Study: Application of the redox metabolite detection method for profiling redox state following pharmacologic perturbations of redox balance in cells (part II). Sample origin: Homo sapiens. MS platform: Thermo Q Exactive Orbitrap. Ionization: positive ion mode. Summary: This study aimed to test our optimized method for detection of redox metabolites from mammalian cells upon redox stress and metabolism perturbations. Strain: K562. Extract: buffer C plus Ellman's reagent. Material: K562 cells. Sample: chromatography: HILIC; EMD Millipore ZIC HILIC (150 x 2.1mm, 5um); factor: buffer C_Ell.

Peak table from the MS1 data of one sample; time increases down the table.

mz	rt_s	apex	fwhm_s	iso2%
143.107	91	4.8e4	17	-
569.419	91	4.8e4	9	-
764.522	100	1.1e6	9	-
71.496	100	1.1e6	9	-
771.501	100	1.1e6	15	-
80.134	100	1.1e6	9	-
671.838	100	1.1e6	9	-
73.684	100	1.0e6	9	-
544.912	100	9.9e5	11	-
80.132	100	9.9e5	9	-
84.396	100	9.9e5	11	-
676.257	100	9.5e5	11	-
711.202	100	9.1e5	6	-
599.116	100	8.4e5	11	-
538.518	100	8.4e5	13	-
71.535	100	7.6e5	9	-
690.513	100	7.3e5	13	-
84.357	100	6.6e5	9	-
652.492	100	5.5e5	9	-
757.520	102	1.1e6	11	-
91.392	102	1.1e6	8	-
93.063	102	1.1e6	11	-
767.539	102	1.0e6	13	-
84.283	102	9.7e5	15	-
87.947	102	9.2e5	9	-
91.391	102	9.0e5	11	-
637.805	102	8.8e5	9	-
87.946	102	8.5e5	9	-
695.849	102	7.6e5	9	-
813.509	102	5.9e5	8	-
90.060	102	4.8e5	9	-
776.575	104	1.1e6	13	-
84.285	104	1.0e6	15	-
87.511	104	8.9e5	19	-
740.521	104	7.9e5	13	-
754.537	104	7.8e5	17	-
87.509	104	7.6e5	19	-
758.218	104	6.1e5	8	-
96.068	104	5.9e5	15	-
96.066	104	5.9e5	13	-
692.519	106	8.4e5	15	-
760.639	106	8.0e5	13	-
771.606	106	7.8e5	19	-
725.529	106	6.7e5	13	-
78.503	106	5.2e5	15	-
842.658	106	4.6e5	13	-
801.617	106	4.2e5	13	-
675.541	109	1.1e6	15	-
691.544	109	4.2e5	13	-
78.174	109	3.9e5	15	-
878.633	109	3.7e5	8	-
811.664	111	8.7e5	15	-
459.993	111	7.3e5	8	-
731.602	111	6.4e5	15	-
502.040	111	5.8e5	6	-
409.178	111	5.2e5	8	-
316.320	111	4.7e5	13	-
287.148	111	4.5e5	11	-
401.341	111	4.0e5	11	-
87.623	111	3.4e5	11	-
82.955	111	3.0e5	11	-
813.681	113	9.9e5	17	-
816.639	113	7.6e5	17	-
774.633	113	7.6e5	21	-
284.196	113	7.1e5	11	-
384.295	113	6.5e5	9	-
785.649	113	6.2e5	15	-
482.323	113	6.0e5	17	-
356.242	113	3.9e5	9	-
480.307	113	3.5e5	9	-
288.289	115	1.1e6	17	-
273.253	115	9.8e5	13	-
309.226	115	9.0e5	9	-
400.341	115	6.9e5	19	-
163.075	115	6.6e5	9	-
643.224	115	5.8e5	13	-
339.263	115	5.3e5	11	-
549.977	115	4.6e5	9	-
308.206	116	5.5e4	11	-
236.149	117	7.4e5	9	-
157.133	117	6.9e5	101	-
482.359	117	3.8e5	9	-
608.383	117	3.3e5	11	-
185.165	117	3.2e5	9	-
160.035	119	9.6e5	8	-
217.106	119	9.1e5	9	-
494.323	119	6.4e5	15	-
564.358	119	6.0e5	11	-
813.509	119	4.2e5	8	-
371.326	119	3.5e5	15	-
241.169	119	2.3e5	11	-
532.084	121	1.1e6	11	-
669.203	121	1.0e6	13	-
142.032	121	9.7e5	8	-
520.331	121	8.8e5	11	-
91.052	121	8.3e5	11	-
438.169	121	7.6e5	11	-
372.310	121	6.7e5	13	-
115.040	121	5.7e5	6	-
116.033	121	5.7e5	9	-
95.040	121	5.3e5	11	-
167.154	121	4.9e5	86	-
220.133	121	4.4e5	11	-
88.076	121	4.2e5	131	-
468.307	121	3.5e5	17	-
827.488	121	3.3e5	8	-
75.093	121	1.6e5	15	-
476.306	123	9.6e5	13	-
300.289	123	8.8e5	21	-
809.586	123	6.9e5	21	-
432.309	123	5.1e5	13	-
604.790	123	5.0e5	6	-
144.138	123	4.9e5	28	-
271.165	123	2.9e5	9	-
282.278	123	2.8e5	15	-
414.299	123	2.5e5	11	-
274.273	123	2.3e5	15	-
787.496	123	2.3e5	11	-
177.127	123	2.0e5	56	-
308.169	126	4.3e5	7	-
347.036	126	3.7e5	9	-
693.559	126	3.4e5	17	-
447.346	126	3.0e5	17	-
142.122	126	1.6e5	48	-
211.144	128	1.1e6	11	-
289.248	128	9.3e5	9	-
221.164	128	3.6e5	9	-
185.165	128	3.5e5	95	-
450.320	128	3.1e5	11	-
495.378	128	2.4e5	11	-
897.663	128	2.0e5	13	-
610.182	128	1.9e5	35	-
183.101	130	1.1e6	9	-
372.258	130	5.8e5	9	-
327.200	130	5.6e5	9	-
193.143	130	3.9e5	9	-
391.283	130	3.3e5	22	-
116.107	130	2.7e5	99	-
459.067	130	2.6e5	11	-
195.185	130	2.2e5	9	-
759.900	130	2.0e5	11	-
643.817	130	1.9e5	9	-
769.556	130	1.6e5	9	-
879.599	130	1.3e5	19	-
752.554	130	1.2e5	17	-
113.107	132	6.0e5	120	-
280.238	132	5.6e5	13	-
245.128	132	5.6e5	9	-
315.263	132	5.4e5	11	-
516.008	132	5.4e5	9	-
212.164	132	4.1e5	13	-
478.300	132	3.7e5	9	-
335.199	132	3.4e5	6	-
158.154	132	3.3e5	54	-
230.175	132	3.1e5	6	-
122.096	132	2.7e5	52	-
141.138	132	1.9e5	50	-
576.409	132	1.3e5	43	-
619.162	132	1.2e5	15	-
328.232	134	9.7e5	9	-
121.068	134	8.9e5	6	-
265.164	134	8.1e5	6	-
197.128	134	5.5e5	11	-
236.139	134	5.4e5	13	-
380.254	134	4.1e5	15	-
219.112	134	3.4e5	11	-
320.242	134	2.1e5	9	-
351.100	134	1.9e5	11	-
396.158	134	1.9e5	13	-
550.161	136	1.1e6	6	-
601.268	136	9.2e5	6	-
192.159	136	8.3e5	9	-
287.232	136	7.7e5	6	-
222.031	136	6.7e5	9	-
196.097	136	5.7e5	9	-
216.123	136	3.9e5	6	-
362.253	136	3.8e5	6	-
374.170	136	3.1e5	9	-
202.086	136	3.1e5	11	-
866.624	136	2.8e5	22	-
878.596	136	2.2e5	22	-
167.106	136	1.6e5	9	-
183.149	136	1.4e5	43	-
757.553	136	1.3e5	22	-
140.107	136	1.1e5	13	-
184.060	139	1.1e6	11	-
454.109	139	7.2e5	9	-
308.206	139	1.7e5	29	-
823.573	139	1.2e5	11	-
136.076	139	1.2e5	13	-
664.460	139	9.9e4	37	-
848.621	139	9.7e4	13	-
177.112	141	3.7e5	15	-
204.123	141	3.2e5	22	-
105.037	141	2.4e5	9	-
158.117	141	2.4e5	26	-
194.084	141	2.1e5	26	-
272.112	141	2.1e5	11	-
133.086	141	2.0e5	13	-
268.165	141	1.6e5	13	-
